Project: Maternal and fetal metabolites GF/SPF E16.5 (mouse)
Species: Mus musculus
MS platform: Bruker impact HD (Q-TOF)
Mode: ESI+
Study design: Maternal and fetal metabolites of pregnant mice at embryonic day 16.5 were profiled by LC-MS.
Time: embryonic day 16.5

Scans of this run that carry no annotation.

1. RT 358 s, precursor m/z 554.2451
<Mz>554.2454 536.2385 518.2225 395.3019 500.2261 534.3014 537.2381 536.2901 235.0871 187.1490 535.3381 534.3358 551.3597 420.1539 538.2257 552.1884 404.1082 447.1649 133.1027 170.0254 531.4886 167.0672 243.0540 540.9051 501.2241 110.0699 231.1637 292.9672 315.1297 358.1750 362.1156 414.6762 465.8152 467.5412 157.0667 323.0265</Mz>
<i>100 31 13 8 7 7 6 6 6 5 5 5 5 5 4 4 4 4 4 4 4 4 4 4 4 4 4 4 4 4 4 4 4 4 4 4</i>

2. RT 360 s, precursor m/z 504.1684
<Mz>504.1734 338.1490 287.1270 339.0494 130.0519 145.0583 84.0416 265.1402 212.0927 147.1109 122.0220 304.1678 380.8293 120.0791 253.1009 137.1309 290.0562 301.1506 370.1486 428.0596 276.9627 341.1103 292.0606 257.1183 213.1270 438.1374 467.1233 267.1443 353.1318 371.0854 415.4565 83.0592 210.0175 251.1104 477.2228 502.1922</Mz>
<i>100 40 35 32 25 24 23 21 20 20 19 18 18 17 17 16 16 16 16 16 15 15 15 14 14 14 14 13 13 13 13 13 13 13 13 13</i>

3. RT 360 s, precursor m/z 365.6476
<Mz>305.1379 275.1283 264.1241 245.1199 287.1283 215.1073 234.1174 306.1423 266.1217 252.1244 282.1067 223.1202 282.1403</Mz>
<i>100 42 18 17 12 10 7 7 7 7 4 4 4</i>

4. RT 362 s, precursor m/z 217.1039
<Mz>217.1013 98.9751 206.0161 176.9751 174.0058 152.9390 169.0080 170.9840 195.0001 195.9582 132.9575 133.9268 145.0961 158.1342 134.9600</Mz>
<i>100 23 15 13 12 10 8 8 8 8 7 7 6 6 5</i>

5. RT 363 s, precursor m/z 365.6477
<Mz>275.1293 305.1354 306.1399 264.1286 287.1335 215.1078 245.1225 222.1147 241.1177 199.1401 216.1109 265.1318 80.9458 253.1405 243.1270 347.2230 276.1360 175.9974 341.1007 231.1125 344.9088 197.1283 203.0384 195.1011 363.1098 123.1144 223.1174 271.1137 347.1444 209.1286 288.1490 121.1019 209.1026 252.1246</Mz>
<i>100 95 36 29 28 28 27 23 20 19 16 16 16 15 15 14 13 12 12 12 12 12 12 11 11 11 11 11 11 10 10 10 10 10</i>

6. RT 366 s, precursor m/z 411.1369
<Mz>154.0000 227.1188 307.1561 313.1515 138.9672 152.9910 136.9713 319.1396 338.1399 253.1338 136.0699 313.1196 270.0654 183.1041 206.0854 387.0332 388.8885 169.0950 170.0950 120.0091 212.1126 403.4958 321.1075 331.9715 409.1982 259.1129 278.1314 283.8411 215.0867 374.0483 402.7397 97.0404 171.1017 241.1945 269.1239 377.0157</Mz>
<i>100 31 29 29 26 24 21 21 21 20 19 18 18 17 16 16 15 15 15 14 14 14 14 14 14 13 13 13 13 13 13 12 12 12 12 12</i>

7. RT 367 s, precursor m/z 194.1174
<Mz>194.1189 135.0395 120.0773 149.0926 171.9560 171.9931 98.9797 100.9911 120.0535 160.0497 133.0817 177.1462</Mz>
<i>100 13 9 8 8 8 7 6 6 6 5 5</i>

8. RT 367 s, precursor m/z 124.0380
<Mz>124.0382 100.0265 113.0233 115.0121</Mz>
<i>100 3 3 2</i>

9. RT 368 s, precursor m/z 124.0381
<Mz>124.0370 113.9590 114.9653 99.9467 109.0362 97.0660</Mz>
<i>100 2 2 1 1 1</i>

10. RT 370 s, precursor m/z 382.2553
<Mz>382.2594 144.1028 332.8105 339.0623 213.0741 197.1973 99.0772 374.6742 109.0990 380.1239 193.0888 351.1166 135.1085 165.1556 260.1157 272.0347 380.2396 96.0863 118.0830 161.1375 293.1214 95.0847 217.9895 321.1240 204.1482 280.0092 284.1829 162.1341 177.1244 193.0000 213.1001 366.1426 277.0078 345.0541 304.9950 325.1664</Mz>
<i>100 15 14 14 12 11 11 11 11 11 10 9 9 9 9 9 9 8 8 8 8 8 8 8 8 8 8 7 7 7 7 7 7 7 7 7</i>

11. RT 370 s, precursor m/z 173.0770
<Mz>173.0767 155.9793 167.0300 163.9729 133.0022 88.0117 97.9905 165.0094 131.9298 149.0046 149.9395 150.9916 128.0472 156.9716 88.9919 167.9460</Mz>
<i>100 15 10 9 9 8 7 7 7 7 6 6 6 6 5 5</i>

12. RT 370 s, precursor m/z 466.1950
<Mz>466.1967 406.1757 297.1244 407.1719 346.1524 343.1346 393.1662 284.1178 285.1201 299.1411 464.1827 287.1361 286.1274 388.1745 347.1668 211.0881 464.2419 325.1169 238.1121 331.1229 224.0942 390.1440 225.1001 316.1549 333.1333 392.6800 261.1496 435.2162 283.1594 375.1651 166.0889 233.1050 395.1397 415.4132 424.2002 197.1088</Mz>
<i>100 20 6 5 4 4 4 4 4 4 3 3 3 3 3 2 2 2 2 2 2 2 2 2 2 2 2 2 2 2 2 2 2 2 2 1</i>

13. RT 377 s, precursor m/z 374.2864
<Mz>374.2919 355.2638 145.1014 297.2021 353.0301 356.2690 157.0966 361.1636 358.1585 187.0580 304.1249 357.2776 240.9540 104.0951 209.1565 239.9729 372.2680 169.0633 170.0993 95.0839 184.0977 195.1725 279.0712 363.6547 203.0687 85.0311 86.0296 135.0034 181.1191 288.1202 343.2679 191.0644 192.1389 315.1902 317.0990 251.0047</Mz>
<i>100 37 19 17 17 16 15 13 13 11 11 11 11 10 10 10 10 10 10 10 10 10 10 10 9 9 9 9 9 9 9 9 9 9 9 8</i>

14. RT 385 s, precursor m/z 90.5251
<Mz>87.0034 77.9987 82.9970 88.0025 79.0155</Mz>
<i>100 25 13 8 5</i>

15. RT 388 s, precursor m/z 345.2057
<Mz>345.2050 97.0642 121.1036 83.0487 184.0715 123.0768 135.0802 343.1304 162.1445 310.2062 105.0725 135.1192 201.1560 261.1088 343.2610 109.0590 113.0600 240.0850 314.0366 238.1208 336.6656 104.1049 314.6969 139.1120 158.1086 177.1628 221.1339 235.1263 137.1158 224.0973 156.9833 253.1341 271.2014 159.1374 184.9477 253.1945</Mz>
<i>100 13 10 10 10 8 8 8 7 6 5 5 5 5 5 5 5 5 5 5 5 5 5 4 4 4 4 4 4 4 4 4 4 4 4 4</i>

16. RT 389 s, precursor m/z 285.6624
<Mz>272.1549 224.1247 263.1471 254.1443 95.0846 215.1185 207.0842 185.0958 266.2888 262.8815 284.1486 206.1068 113.0598 178.0873 274.1484 142.9550 242.1341 243.1243 119.0819 159.1170 164.1468 170.0778 245.1418 210.1325 225.0805 264.0015 268.1758 233.1301 252.0750 201.0094 230.0532 201.0418 211.0065 177.0596 202.8390 238.9662</Mz>
<i>100 83 78 74 66 63 61 50 46 45 45 44 40 40 40 39 39 39 37 37 35 34 34 33 33 33 33 32 32 31 31 29 29 28 28 28</i>

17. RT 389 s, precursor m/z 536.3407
<Mz>536.3414 397.3101 502.2330 520.2511 379.2959 518.3321 519.3272 512.0408 518.2361 415.3073 177.1295 534.2827 269.1964 86.9883 229.1583 266.9205 271.2052 383.2132 217.1609 326.1464 382.1348 136.9333 517.2823 232.9870 241.1651 328.2372 511.2802 173.1342 86.0957 114.0522 122.0233 132.0850 201.1582 215.0528 243.1507 315.2786</Mz>
<i>100 38 32 24 23 18 17 13 13 12 11 11 11 10 10 10 10 10 9 9 9 8 8 8 8 8 8 8 8 8 8 8 8 8 8 8</i>

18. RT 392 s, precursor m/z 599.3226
<Mz>120.0792 512.7914 321.1266 434.2098 513.3039 204.1336 129.1011 599.3251 562.2947 561.8055 104.0521 146.0628 406.2103 84.0792 590.3209 121.0781 582.3153 136.0750 475.7754 533.2747 513.7908 130.0625 322.1381 261.1568 231.1319 487.0817 513.7592 259.0930 436.2046 447.3825 591.8120 177.1102 185.1646 301.1517 299.1221 456.2610</Mz>
<i>100 51 49 38 34 30 23 22 20 18 16 15 14 13 12 12 11 10 10 10 10 9 9 8 8 8 8 8 8 8 8 8 8 8 7 7</i>

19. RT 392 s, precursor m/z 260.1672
<Mz>260.1645 214.1613 156.1716 193.1084 217.1554 185.9068 192.0456 258.0082 168.1455 163.1361 81.0691 176.0228 154.1543 177.0043 155.1729 158.9940 185.0678 258.2393 185.1221 105.0692 155.1388 186.9862 127.0078 195.0126 244.1423 167.0031 218.1135 178.0302</Mz>
<i>100 24 20 14 14 13 13 12 12 11 11 11 10 10 9 9 9 9 8 8 8 8 7 7 7 6 6 6</i>

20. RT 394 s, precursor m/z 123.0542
<Mz>123.0536 113.9632 117.9610 90.9469 80.0480</Mz>
<i>100 7 6 5 4</i>

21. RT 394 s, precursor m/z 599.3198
<Mz>120.0813 538.2517 204.1320 321.1255 539.2417 129.1045 184.0734 597.3931 502.2240 596.2059 543.2772 562.3878 544.2661 174.0543 103.0551 579.8025 512.7816 533.2794 503.2267 242.1753 506.2881 434.1938 552.6922 159.0759 590.3314 299.1339 300.1923 326.6660 420.1265 510.7622 534.2890 541.2729 570.1417 185.1649 261.9782 301.1510</Mz>
<i>100 76 54 41 35 34 29 29 25 23 19 19 18 18 17 16 16 16 15 15 15 15 15 14 14 14 14 14 14 14 14 14 14 13 13 13</i>

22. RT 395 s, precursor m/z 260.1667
<Mz>260.1657 156.1757 243.1387 113.9517 199.0714 134.0589 88.0400 217.0758 80.9472 98.9820 174.0115 198.1803 194.9726 135.1146 177.0029 245.0632</Mz>
<i>100 14 13 10 9 9 8 8 7 7 7 7 6 6 6 6</i>

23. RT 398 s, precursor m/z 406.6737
<Mz>299.1380 286.1357 185.0953 229.0917 257.1260 298.1240 300.1469 221.9857 287.1343 305.1238 327.4042 297.1247 149.0149 196.1049 360.9939 264.1161 118.0607 134.0991 187.0996 126.0197 212.0977 223.0977 259.1324 177.0472 238.1401 242.1171 284.0859 382.0286 154.0558 186.0883 238.0164 341.1041 376.2926 211.1277 238.1250 348.1893</Mz>
<i>100 41 35 34 29 24 23 18 18 17 17 17 16 15 14 14 13 13 13 13 13 11 11 11 11 11 11 11 10 10 10 10 10 10 10 10</i>

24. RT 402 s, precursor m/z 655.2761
<Mz>655.2744 596.2611 523.2227 537.2428 582.2459 639.5046 217.0738 86.0967 538.2493 478.2424 299.2079 455.7418 522.2347 342.2278 450.1378 537.7139 308.1786 525.5250 651.3295 240.1336 597.2872 83.0568 84.1001 156.9791 652.4565 524.2363 248.7955 376.2279 597.2532 393.8587 405.7343 652.8792 418.0775 590.5348 172.0593 314.1296</Mz>
<i>100 14 9 7 6 6 5 5 4 4 4 4 4 4 4 4 4 3 3 3 3 3 3 3 3 3 3 3 3 3 3 3 3 3 3 3</i>

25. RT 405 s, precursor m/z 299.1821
<Mz>299.1837 264.0629 288.1676 189.0138 226.9035 253.0920 142.0158 297.1469 223.1003 261.8555 297.0048 86.0931 125.0915 180.1096 187.0254 247.0837 111.1138 259.0126 181.0105 286.7805 131.0888 137.0957 149.0941 241.1118 158.9977 238.9991 297.1284 199.9876 241.0794 261.1013 211.1469 207.9403 240.9136</Mz>
<i>100 13 12 11 10 9 9 9 8 8 8 8 8 8 8 8 7 7 7 7 7 7 7 7 6 6 6 5 5 5 5 5 3</i>

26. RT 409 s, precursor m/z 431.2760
<Mz>431.2743 110.0705 342.1050 388.2935 136.0613 414.2069 355.1866 389.2971 85.0333 380.6900 131.0005 166.0963 293.0563 269.1335 341.9894 129.0629 324.9387 355.2748 415.3042 423.1550 282.0919 373.1802 376.1890 429.3344 138.0345 253.1339 265.1480 332.8893 411.3269 248.9090 363.1325 370.2043 310.1385 275.0012 311.8880 347.0148</Mz>
<i>100 6 6 6 5 5 5 5 4 4 4 4 4 4 4 4 4 4 4 4 4 4 4 4 3 3 3 3 3 3 3 3 3 3 3 3</i>

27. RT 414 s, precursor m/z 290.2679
<Mz>288.2907 290.2685 106.0826 288.2532 118.0887 163.1448 277.9146 95.0837 122.0809 88.0721 115.9604 143.1066 218.8943 242.2072 279.8496 170.0092 145.1096 156.0163 202.1176 271.1290 288.1820</Mz>
<i>100 60 21 10 9 6 6 5 5 5 5 5 5 5 4 4 4 4 4 4 4</i>

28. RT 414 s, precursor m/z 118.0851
<Mz>118.0851 90.0110 87.0141</Mz>
<i>100 15 5</i>

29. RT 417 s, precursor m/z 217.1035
<Mz>217.1052 195.0525 140.0034 135.0479 172.9449 135.9158 174.9906 174.9555 213.0293 146.8685 115.9500 100.9915 155.9712 147.0763 176.0217</Mz>
<i>100 12 9 9 8 8 8 8 7 7 6 6 6 5 5</i>

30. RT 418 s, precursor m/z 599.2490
<Mz>287.1370 253.1353 288.1416 254.1443 227.1166 269.1234 271.1076 239.1151 299.1455 255.1477 270.1186 196.1129 287.1048 184.0884 366.6787 398.2423 240.1235 225.0883 238.1155 272.1150 534.1497 211.1223 253.0955</Mz>
<i>100 36 26 22 18 13 12 11 10 9 8 7 7 6 5 5 5 4 4 4 4 4 4</i>

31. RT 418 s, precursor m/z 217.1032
<Mz>217.1018 194.9890 193.0104 167.0208 173.9867 174.9759 143.1077 190.1636 158.0075 158.8896 116.9969 129.1024 118.9394 138.1303 177.0140</Mz>
<i>100 17 15 11 11 11 11 9 9 8 7 7 7 6 5</i>

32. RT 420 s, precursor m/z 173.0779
<Mz>173.0785 104.9286 137.9621 132.9591 156.0638 132.0006 90.9059 129.9932 131.0116 99.0014 168.0016 145.9482 155.9679</Mz>
<i>100 13 13 12 11 11 10 10 9 8 7 7 7</i>

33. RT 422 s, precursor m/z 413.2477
<Mz>209.0596 411.2903 121.0996 81.0680 137.1346 133.0990 411.2001 190.1652 289.1360 135.1143 95.0820 410.2952 179.1474 149.1343 371.0032 397.3042 319.3162 394.2990 398.6940 184.1163 317.0886 189.1712 270.0043 103.0375 145.1048 214.0783 223.0561 339.2318 186.9907 270.2297 350.9033 92.0565 184.0674 204.0163 233.1493 319.6832</Mz>
<i>100 63 24 21 18 16 14 13 13 13 11 11 11 10 10 10 10 10 9 9 9 9 9 8 8 8 8 8 8 8 8 8 8 8 8 8</i>

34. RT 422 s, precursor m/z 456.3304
<Mz>456.3291 437.2683 277.2184 361.2350 329.1708 119.0922 351.1875 330.2451 340.1594 201.1663 160.0456 170.0748 241.0071 287.9362 419.2754 125.0039 192.9597 338.9803 437.1358 121.1020 353.9729 109.0987 157.0991 216.1305 326.1117 203.0192 240.0968 299.1949 341.1737 321.9644 327.1680 363.0775 433.0133 118.0714 432.0094 135.1139</Mz>
<i>100 18 9 8 7 6 6 6 6 5 5 5 5 5 5 5 5 5 5 4 4 4 4 4 4 4 4 4 4 4 4 4 4 4 4 4</i>

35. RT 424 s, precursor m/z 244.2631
<Mz>244.2628 211.7790 210.8762 98.9537 201.9744 124.0851 154.0857 146.9944 140.9983 178.0258 85.0987 100.9938 125.0288 129.9609 181.9843 98.9730 116.9848 150.1336 169.9904 161.9773</Mz>
<i>100 19 12 11 11 10 10 9 9 8 8 7 7 7 7 6 6 5 5 5</i>

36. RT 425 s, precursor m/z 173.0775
<Mz>173.0787 131.9301 149.9371 85.0287 131.9994 160.0540 110.9791 169.9493 140.9773 88.9525 130.9893 132.9572 151.9360 134.9957 152.0522 131.9627 155.9646 107.0615 150.0141</Mz>
<i>100 45 30 17 17 15 13 13 12 11 11 10 10 10 10 8 7 5 5</i>

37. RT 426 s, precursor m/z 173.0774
<Mz>173.0763 121.9850 127.0399 121.0134 131.9902 149.9366 150.0100 155.9719 153.9547</Mz>
<i>100 14 10 9 9 8 7 7 6</i>

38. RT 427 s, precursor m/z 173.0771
<Mz>173.0775 132.0061 142.9578 168.0259 128.9856 131.9252 138.9678 130.9932 157.9872 108.9867 149.9392 149.0079 117.9509</Mz>
<i>100 14 13 13 12 12 10 8 8 7 6 6 6</i>

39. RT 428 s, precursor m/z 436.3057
<Mz>436.3093 85.0305 144.1034 145.0997 434.2962 368.9911 119.0841 300.1458 171.1049 303.9779 255.2141 285.8862 264.0506 301.2301 173.1370 145.0435 235.9612 313.0295 120.0897 282.2778 396.8756 191.1039 390.1412 131.9944 321.1151 349.1903 397.9928 125.0862 166.0847 271.1196 302.8259 337.1794 393.1980 416.2135 424.0451 135.1152</Mz>
<i>100 16 13 12 11 9 9 8 8 8 7 7 7 6 6 6 6 6 6 6 6 5 5 5 5 5 5 4 4 4 4 4 4 4 4 4</i>

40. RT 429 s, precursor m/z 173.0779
<Mz>173.0774 150.0140 132.0055 131.9331 153.9563 109.0985 156.0678 170.0471 134.9439 149.9405 133.9227</Mz>
<i>100 27 25 16 11 10 10 9 9 8 5</i>
